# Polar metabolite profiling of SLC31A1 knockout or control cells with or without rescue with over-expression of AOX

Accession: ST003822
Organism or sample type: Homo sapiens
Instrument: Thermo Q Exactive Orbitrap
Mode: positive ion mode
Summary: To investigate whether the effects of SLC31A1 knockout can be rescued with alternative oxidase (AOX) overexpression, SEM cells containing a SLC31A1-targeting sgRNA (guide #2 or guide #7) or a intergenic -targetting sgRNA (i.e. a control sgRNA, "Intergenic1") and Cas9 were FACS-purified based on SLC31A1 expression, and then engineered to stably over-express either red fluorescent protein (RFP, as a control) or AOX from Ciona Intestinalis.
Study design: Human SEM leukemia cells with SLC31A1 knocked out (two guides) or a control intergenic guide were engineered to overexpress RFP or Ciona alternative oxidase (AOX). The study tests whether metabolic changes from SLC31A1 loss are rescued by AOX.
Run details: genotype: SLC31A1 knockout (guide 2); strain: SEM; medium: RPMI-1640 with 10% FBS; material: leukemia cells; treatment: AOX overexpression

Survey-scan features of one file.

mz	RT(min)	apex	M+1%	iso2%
135.076	17.29	4.9e4	-	-
390.876	17.29	3.3e4	-	-
257.968	17.29	2.5e4	-	-
244.933	17.32	4.6e4	-	-
141.051	17.32	2.9e4	-	-
140.959	17.35	4.0e4	-	-
219.983	17.35	3.6e4	-	-
161.050	17.37	1.5e5	-	-
179.061	17.37	5.5e4	-	-
122.006	17.37	3.0e4	-	-
160.901	17.37	2.6e4	-	-
257.038	17.37	2.5e4	-	-
237.993	17.40	3.9e4	-	-
375.902	17.40	3.3e4	-	-
273.960	17.42	4.9e4	-	-
418.892	17.45	4.6e4	-	-
137.050	17.45	3.6e4	-	-
460.823	17.45	2.6e4	-	-
164.930	17.48	8.8e4	-	-
422.865	17.48	5.6e4	-	-
202.922	17.48	5.5e4	-	-
344.891	17.48	3.3e4	-	-
146.926	17.48	2.5e4	-	-
300.884	17.48	2.4e4	-	-
360.864	17.48	2.4e4	-	-
242.985	17.48	2.4e4	-	-
340.915	17.48	2.3e4	-	-
296.925	17.50	1.3e5	-	-
186.944	17.50	1.2e5	-	-
218.949	17.50	6.9e4	-	-
184.920	17.50	5.0e4	-	-
266.915	17.50	4.2e4	-	-
400.855	17.50	3.8e4	-	-
444.847	17.50	3.4e4	-	-
528.829	17.50	2.6e4	-	-
196.980	17.50	2.3e4	-	-
226.937	17.53	8.4e4	-	-
362.897	17.53	5.8e4	-	-
202.934	17.53	5.0e4	-	-
268.893	17.53	3.8e4	-	-
300.897	17.53	3.5e4	-	-
308.885	17.53	3.1e4	-	-
322.878	17.53	3.1e4	-	-
374.856	17.53	3.0e4	-	-
414.848	17.53	2.9e4	-	-
240.931	17.53	2.8e4	-	-
366.871	17.53	2.6e4	-	-
204.923	17.53	2.4e4	-	-
464.843	17.55	6.0e4	-	-
356.855	17.55	5.9e4	-	-
396.847	17.55	3.9e4	-	-
462.820	17.55	2.4e4	-	-
134.081	17.55	2.3e4	-	-
163.133	17.58	1.0e5	-	-
126.128	17.63	2.7e4	-	-
147.169	17.66	3.2e4	-	-
371.314	17.68	4.9e4	-	-
331.001	17.68	4.5e4	-	-
352.899	17.68	3.5e4	-	-
146.081	17.71	1.4e5	-	-
140.972	17.73	3.0e5	-	-
84.963	17.73	2.2e5	-	-
484.895	17.73	1.6e5	-	-
217.104	17.73	1.0e5	-	-
433.330	17.73	8.6e4	-	-
425.287	17.73	7.8e4	-	-
208.060	17.73	6.5e4	-	-
398.871	17.73	5.3e4	-	-
73.065	17.73	4.7e4	-	-
186.912	17.75	9.3e4	-	-
136.021	17.75	8.9e4	-	-
89.107	17.78	1.7e5	-	-
611.864	17.78	1.5e5	-	-
72.757	17.78	1.1e5	-	-
128.935	17.78	1.0e5	-	-
292.876	17.80	2.7e5	-	-
123.055	17.80	2.5e5	-	-
79.646	17.80	1.3e5	-	-
128.979	17.80	1.2e5	-	-
75.200	17.80	1.1e5	-	-
135.101	17.80	8.2e4	-	-
656.799	17.83	3.2e5	-	-
897.751	17.83	2.5e5	-	-
634.846	17.83	2.4e5	-	-
128.926	17.83	1.4e5	-	-
234.937	17.83	1.3e5	-	-
128.975	17.83	1.2e5	-	-
70.754	17.83	1.1e5	-	-
73.196	17.83	9.6e4	-	-
699.790	17.85	3.2e5	-	-
991.755	17.85	2.9e5	-	-
213.110	17.85	2.6e5	-	-
835.753	17.85	2.0e5	-	-
329.004	17.85	2.0e5	-	-
168.952	17.85	2.0e5	-	-
751.766	17.85	1.9e5	-	-
104.992	17.85	1.9e5	-	-
678.808	17.85	1.7e5	-	-
72.081	17.85	1.6e5	-	-
77.642	17.85	1.4e5	-	-
805.756	17.85	1.4e5	-	-
927.283	17.85	1.3e5	-	-
342.895	17.85	1.3e5	-	-
824.794	17.85	1.3e5	-	-
845.769	17.85	1.0e5	-	-
572.803	17.88	3.4e5	-	-
128.937	17.88	3.3e5	-	-
801.808	17.88	3.2e5	60	-
488.868	17.88	2.4e5	-	-
298.921	17.88	2.3e5	-	-
740.779	17.88	2.3e5	-	-
72.758	17.88	2.0e5	-	-
896.280	17.88	1.9e5	-	-
907.271	17.88	1.8e5	-	-
70.315	17.88	1.8e5	-	-
759.314	17.88	1.7e5	-	-
79.647	17.88	1.7e5	-	-
594.831	17.88	1.4e5	-	-
696.844	17.88	1.4e5	-	-
82.089	17.88	1.3e5	-	-
86.974	17.88	8.6e4	-	-
85.219	17.88	8.5e4	-	-
84.963	17.90	3.6e5	-	-
886.758	17.90	3.6e5	-	-
541.820	17.90	3.4e5	-	-
356.912	17.90	3.4e5	-	-
302.904	17.90	3.3e5	-	-
889.740	17.90	3.2e5	-	-
583.808	17.90	3.0e5	-	-
168.953	17.90	2.9e5	-	-
888.733	17.90	2.3e5	-	-
792.288	17.90	2.0e5	86	-
462.877	17.90	1.9e5	-	-
528.850	17.90	1.8e5	-	-
801.307	17.90	1.7e5	-	-
248.931	17.90	1.6e5	-	-
296.926	17.90	1.5e5	-	-
750.296	17.90	1.5e5	-	-
784.772	17.90	1.4e5	-	-
102.128	17.90	1.3e5	-	-
91.420	17.90	1.0e5	-	-
168.887	17.90	1.0e5	-	-
236.933	17.90	9.2e4	-	-
70.315	17.90	9.2e4	-	-
80.085	17.90	8.2e4	-	-
678.763	17.93	3.5e5	-	-
802.778	17.93	3.5e5	-	-
645.807	17.93	3.4e5	-	-
667.790	17.93	3.2e5	-	-
870.694	17.93	2.8e5	-	-
781.296	17.93	2.8e5	-	-
739.309	17.93	2.7e5	110	-
939.745	17.93	2.6e5	-	-
823.290	17.93	2.5e5	143	-
728.317	17.93	1.7e5	-	-
655.328	17.93	1.4e5	-	-
421.900	17.93	1.4e5	-	-
355.928	17.93	1.3e5	-	-
77.642	17.93	1.3e5	-	-
98.309	17.93	1.2e5	-	-
994.697	17.93	1.2e5	-	-
633.846	17.95	3.5e5	-	-
866.751	17.95	3.4e5	-	-
550.839	17.95	3.1e5	-	-
539.847	17.95	3.1e5	-	-
855.757	17.95	3.0e5	-	-
711.751	17.95	2.9e5	-	-
466.886	17.95	2.9e5	-	-
526.831	17.95	2.7e5	-	-
770.306	17.95	2.6e5	-	-
980.262	17.95	2.3e5	-	-
709.778	17.95	2.2e5	-	-
779.826	17.95	1.5e5	-	-
88.978	17.95	1.1e5	-	-
77.204	17.95	9.3e4	-	-
813.770	17.97	3.6e5	-	-
601.846	17.97	3.4e5	-	-
340.902	17.97	3.1e5	-	-
234.902	17.97	3.0e5	-	-
976.659	17.97	2.9e5	-	-
235.012	17.97	2.6e5	-	-
843.294	17.97	2.5e5	-	-
865.278	17.97	2.5e5	-	-
938.274	17.97	2.3e5	63	-
697.315	17.97	2.3e5	-	-
413.265	17.97	2.0e5	-	-
731.748	17.97	2.0e5	-	-
949.259	17.97	2.0e5	-	-
919.733	17.97	2.0e5	-	-
718.827	17.97	2.0e5	-	-
275.030	17.97	1.9e5	-	-
783.770	17.97	1.8e5	-	-
75.200	17.97	1.7e5	-	-
317.915	17.97	1.6e5	-	-
789.814	17.97	1.5e5	-	-
408.868	17.97	1.5e5	-	-
100.752	17.97	1.1e5	-	-
659.774	18.00	2.6e5	57	-
249.965	18.00	2.5e5	-	-
572.849	18.00	2.3e5	-	-
